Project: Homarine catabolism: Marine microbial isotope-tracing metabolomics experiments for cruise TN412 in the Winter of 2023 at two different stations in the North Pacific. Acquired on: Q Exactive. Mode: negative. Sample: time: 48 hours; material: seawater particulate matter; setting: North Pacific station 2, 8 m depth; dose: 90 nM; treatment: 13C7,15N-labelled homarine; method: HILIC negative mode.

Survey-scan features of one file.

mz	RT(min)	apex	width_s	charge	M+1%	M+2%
83.024	0.08	7.3e6	3	-	-	-
68.013	0.08	5.9e6	3	-	-	-
82.953	0.08	3.1e6	4	-	-	-
122.035	0.08	2.9e6	4	-	-	-
98.024	0.08	2.1e6	4	-	-	-
107.035	0.08	1.9e6	6	-	-	-
86.024	0.08	1.8e6	4	-	-	-
136.051	0.08	1.6e6	5	-	-	-
82.029	0.08	1.6e6	3	-	-	-
96.008	0.08	1.3e6	4	-	-	-
75.008	0.08	1.3e6	4	-	-	-
84.950	0.08	1.1e6	5	-	-	-
99.019	0.08	1.1e6	3	-	-	-
145.051	0.08	8.6e5	6	-	-	-
131.035	0.08	7.7e5	4	-	-	-
114.019	0.08	6.7e5	5	-	-	-
72.992	0.08	6.4e5	4	-	-	-
94.029	0.08	5.8e5	8	-	-	-
72.008	0.08	5.3e5	4	-	-	-
76.987	0.09	1.7e7	6	-	-	-
74.024	0.09	1.2e6	4	-	-	-
268.925	0.13	5.3e6	28	-	-	-
88.039	0.13	4.4e6	5	-	-	-
271.938	0.13	1.7e6	6	-	-	-
100.001	0.13	1.5e6	8	-	-	-
311.931	0.13	1.2e6	6	-	-	-
205.965	0.13	1.2e6	7	-	-	-
165.973	0.13	1.0e6	7	-	-	-
161.975	0.13	1.0e6	6	-	-	-
377.902	0.13	8.3e5	5	-	-	-
135.944	0.13	7.6e5	7	-	-	-
877.708	0.13	6.4e5	9	-	-	-
348.388	0.14	1.7e6	12	-	-	-
484.851	0.14	1.4e6	14	-	-	-
696.774	0.14	1.3e6	8	-	-	-
754.083	0.14	1.2e6	9	-	-	-
368.885	0.14	1.1e6	13	-	-	-
767.415	0.14	1.1e6	8	-	-	-
613.298	0.14	1.1e6	13	2	110	-
686.277	0.14	8.6e5	7	2	51	-
96.959	0.14	7.3e5	33	-	-	-
80.964	0.14	7.1e5	26	-	-	-
183.983	0.14	6.0e5	8	-	-	-
633.295	0.14	6.0e5	13	2	74	-
590.815	0.14	5.8e5	13	-	-	-
772.246	0.14	4.9e5	8	-	-	-
718.762	0.16	6.7e6	11	1	9	-
824.726	0.16	6.2e6	13	1	12	-
559.815	0.16	6.2e6	12	1	10	-
665.780	0.16	6.0e6	11	1	9	-
632.793	0.16	4.6e6	11	1	10	-
685.775	0.16	4.5e6	8	1	10	-
738.758	0.16	3.0e6	12	1	14	-
771.744	0.16	2.4e6	10	-	-	-
683.440	0.16	2.0e6	8	-	-	-
791.740	0.16	1.8e6	9	1	19	-
732.092	0.16	1.2e6	10	-	-	-
844.722	0.16	1.1e6	11	-	-	-
802.739	0.16	9.9e5	11	-	-	-
560.316	0.16	9.6e5	9	2	64	-
666.281	0.16	9.0e5	12	2	60	-
789.404	0.16	8.5e5	8	-	-	-
719.264	0.16	7.6e5	11	2	76	-
648.118	0.16	6.4e5	11	-	-	-
507.836	0.17	5.1e5	13	-	-	-
80.011	0.22	1.9e6	11	-	-	-
120.056	0.22	8.0e5	5	-	-	-
61.001	0.22	5.3e5	62	-	-	-
92.024	0.22	5.3e5	10	-	-	-
145.983	0.25	1.1e6	66	-	-	-
61.996	0.25	6.3e5	294	-	-	-
116.927	0.26	9.5e5	34	-	-	-
61.995	0.29	5.9e6	633	-	-	-
80.011	0.36	1.8e6	60	-	-	-
109.040	0.36	9.0e5	16	-	-	-
109.040	0.60	1.3e6	10	-	-	-
61.987	0.64	1.8e6	24	-	-	-
82.040	0.64	8.7e5	12	-	-	-
83.024	0.66	1.6e6	12	-	-	-
65.013	0.66	9.5e5	13	-	-	-
61.017	0.67	5.0e5	5	-	-	-
61.987	0.91	1.7e6	7	-	-	-
82.040	0.93	8.0e5	4	-	-	-
61.017	1.03	6.0e5	7	-	-	-
61.987	1.14	1.8e6	12	-	-	-
61.987	1.24	1.9e6	11	-	-	-
82.040	1.24	6.8e5	9	-	-	-
109.040	1.32	1.2e6	10	-	-	-
298.943	1.32	5.7e5	7	-	-	-
227.202	1.41	4.9e5	14	-	-	-
199.170	1.50	5.3e5	10	1	13	-
223.020	1.56	5.9e5	6	-	-	-
61.987	1.58	2.0e6	14	-	-	-
83.024	1.58	1.7e6	33	-	-	-
132.056	1.58	9.7e5	21	-	-	-
105.045	1.58	6.0e5	27	-	-	-
209.095	1.62	5.5e5	6	-	-	-
171.138	1.64	6.6e5	10	1	13	-
157.123	1.65	1.7e6	7	1	11	-
61.987	1.75	2.0e6	11	-	-	-
